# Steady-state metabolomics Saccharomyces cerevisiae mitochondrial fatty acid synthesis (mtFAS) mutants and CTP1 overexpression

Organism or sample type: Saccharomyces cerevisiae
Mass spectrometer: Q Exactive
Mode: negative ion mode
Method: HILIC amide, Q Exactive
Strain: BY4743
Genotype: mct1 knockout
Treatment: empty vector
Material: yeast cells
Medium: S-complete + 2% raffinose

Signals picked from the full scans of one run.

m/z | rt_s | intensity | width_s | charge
98.956 | 747 | 1.2e7 | 6 | -
78.959 | 747 | 6.3e7 | 3 | -
540.054 | 747 | 5.4e7 | 6 | 1
760.079 | 747 | 1.4e7 | 6 | -
272.000 | 748 | 1.4e7 | 7 | 1
89.025 | 748 | 4.4e7 | 3 | -
134.047 | 749 | 1.5e7 | 16 | 1
78.959 | 749 | 6.7e7 | 3 | -
558.123 | 749 | 1.4e7 | 6 | -
216.928 | 749 | 1.7e7 | 14 | -
237.028 | 750 | 1.2e7 | 6 | 1
198.918 | 750 | 1.1e7 | 18 | -
96.970 | 750 | 1.4e8 | 4 | -
89.025 | 750 | 5.8e7 | 2 | -
176.936 | 751 | 3.5e7 | 13 | -
78.959 | 751 | 7.0e7 | 2 | -
89.025 | 751 | 6.9e7 | 1 | -
559.045 | 751 | 6.0e7 | 11 | 1
194.947 | 751 | 1.6e7 | 9 | -
575.019 | 751 | 2.8e7 | 13 | -
441.090 | 752 | 7.4e7 | 9 | 1
101.025 | 752 | 6.3e7 | 6 | 1
439.086 | 753 | 1.9e9 | 10 | 1
89.025 | 753 | 7.4e7 | 3 | 1
96.970 | 753 | 1.6e8 | 7 | -
377.085 | 753 | 2.9e7 | 12 | 1
342.112 | 753 | 2.2e7 | 9 | -
683.225 | 753 | 1.5e7 | 7 | 1
180.060 | 753 | 1.3e7 | 11 | -
119.035 | 754 | 2.3e7 | 11 | -
101.025 | 755 | 7.0e7 | 6 | -
78.959 | 755 | 6.6e7 | 4 | -
113.025 | 755 | 3.7e7 | 11 | -
71.014 | 755 | 2.3e7 | 4 | 1
387.114 | 755 | 1.5e7 | 8 | 1
281.088 | 755 | 1.3e7 | 10 | 1
221.067 | 755 | 2.4e8 | 11 | 1
179.056 | 755 | 1.9e8 | 11 | -
341.109 | 755 | 1.4e8 | 9 | -
161.046 | 755 | 5.5e7 | 10 | 1
323.098 | 755 | 4.2e7 | 10 | -
143.035 | 755 | 2.7e7 | 11 | -
131.035 | 755 | 1.4e7 | 10 | -
85.030 | 755 | 1.1e7 | 11 | 1
251.077 | 755 | 1.2e7 | 9 | -
601.139 | 756 | 3.0e7 | 5 | 1
322.044 | 757 | 1.3e7 | 6 | -
96.970 | 757 | 1.3e8 | 1 | -
78.959 | 757 | 7.1e7 | 2 | -
184.986 | 757 | 4.0e7 | 7 | 1
78.959 | 758 | 6.7e7 | 3 | -
470.151 | 760 | 5.7e7 | 5 | 1
289.033 | 760 | 1.5e7 | 5 | -
362.051 | 760 | 3.9e7 | 6 | 1
275.125 | 760 | 2.1e7 | 5 | 1
78.959 | 761 | 6.2e7 | 1 | -
456.136 | 762 | 1.4e7 | 6 | 1
426.022 | 764 | 4.9e7 | 7 | 1
78.959 | 766 | 4.6e7 | 1 | -
96.973 | 766 | 1.1e7 | 10 | -
259.022 | 767 | 1.5e8 | 6 | 1
519.052 | 767 | 1.2e7 | 4 | 1
78.959 | 767 | 4.6e7 | 2 | -
192.023 | 767 | 1.2e7 | 8 | 1
230.530 | 768 | 2.5e7 | 4 | 2
462.067 | 768 | 2.0e7 | 4 | 1
78.959 | 768 | 4.4e7 | 1 | -
191.020 | 769 | 1.8e8 | 8 | -
111.009 | 769 | 7.0e7 | 8 | 1
402.995 | 769 | 3.2e7 | 5 | 1
585.165 | 769 | 1.3e7 | 3 | 1
763.191 | 770 | 6.4e7 | 4 | 1
601.139 | 772 | 6.9e8 | 11 | 1
503.162 | 773 | 3.3e9 | 9 | 1
546.167 | 773 | 2.0e7 | 9 | 1
540.142 | 773 | 1.1e7 | 9 | -
549.167 | 773 | 3.1e8 | 9 | -
566.157 | 773 | 2.4e7 | 8 | -
551.172 | 773 | 1.9e7 | 9 | -
632.204 | 773 | 1.6e7 | 8 | -
541.135 | 774 | 1.8e7 | 9 | -
563.183 | 774 | 2.6e8 | 10 | 1
550.170 | 774 | 6.8e7 | 9 | -
506.169 | 774 | 2.6e7 | 9 | 1
1009.337 | 774 | 1.9e7 | 8 | -
539.138 | 775 | 5.6e7 | 9 | -
1007.331 | 775 | 1.3e8 | 8 | 1
611.144 | 776 | 3.6e7 | 7 | -
425.080 | 777 | 6.5e7 | 7 | 1
111.009 | 777 | 2.0e7 | 1 | -
96.970 | 779 | 2.1e7 | 3 | -
338.989 | 779 | 1.3e8 | 7 | -
725.229 | 779 | 2.4e7 | 7 | 1
287.077 | 781 | 1.6e7 | 12 | 1
78.959 | 781 | 1.9e7 | 5 | -
221.060 | 782 | 4.5e7 | 8 | -
111.009 | 782 | 4.0e7 | 5 | -
96.970 | 782 | 2.6e7 | 2 | -
78.959 | 782 | 1.9e7 | 2 | -
341.109 | 783 | 2.2e7 | 7 | 1
111.009 | 785 | 3.9e7 | 22 | 1
78.959 | 786 | 2.0e7 | 5 | -
78.959 | 789 | 1.9e7 | 1 | -
96.970 | 790 | 2.2e7 | 3 | -
78.959 | 790 | 2.1e7 | 7 | -
78.959 | 796 | 1.6e7 | 3 | -
78.959 | 798 | 1.3e7 | 1 | -
78.959 | 809 | 1.1e7 | 1 | -
78.959 | 811 | 1.1e7 | 6 | -
664.231 | 836 | 1.4e7 | 8 | 1
469.204 | 921 | 4.6e7 | 13 | -
307.151 | 921 | 1.3e7 | 14 | -
173.104 | 924 | 2.6e8 | 11 | -
156.078 | 924 | 1.9e7 | 11 | -
347.216 | 924 | 1.1e7 | 8 | 1
131.083 | 925 | 1.7e8 | 11 | 1
145.098 | 925 | 1.1e9 | 3 | -
174.108 | 925 | 1.7e7 | 11 | -
521.327 | 925 | 1.3e7 | 7 | -
145.098 | 927 | 1.2e9 | 3 | 1
111.009 | 944 | 1.6e7 | 2 | 1
111.009 | 957 | 1.8e7 | 13 | 1
191.020 | 961 | 3.9e7 | 3 | 1
191.020 | 968 | 2.8e7 | 6 | 1
191.020 | 979 | 2.8e7 | 2 | 1
191.020 | 1000 | 2.0e7 | 2 | 1
191.020 | 1002 | 2.7e7 | 3 | 1
111.009 | 1002 | 1.2e7 | 2 | 1
191.020 | 1016 | 3.3e7 | 3 | 1
111.009 | 1016 | 1.2e7 | 3 | 1
191.020 | 1019 | 2.4e7 | 1 | 1
191.020 | 1026 | 2.7e7 | 3 | 1
191.020 | 1038 | 2.0e7 | 1 | -
191.020 | 1041 | 2.3e7 | 2 | 1
191.020 | 1046 | 2.6e7 | 2 | 1
191.020 | 1048 | 2.1e7 | 2 | 1
191.020 | 1056 | 1.7e7 | 2 | 1
191.020 | 1061 | 1.9e7 | 5 | 1
191.020 | 1064 | 1.9e7 | 2 | 1
191.020 | 1069 | 2.2e7 | 3 | 1
191.020 | 1076 | 1.9e7 | 4 | 1
191.020 | 1088 | 1.7e7 | 7 | -
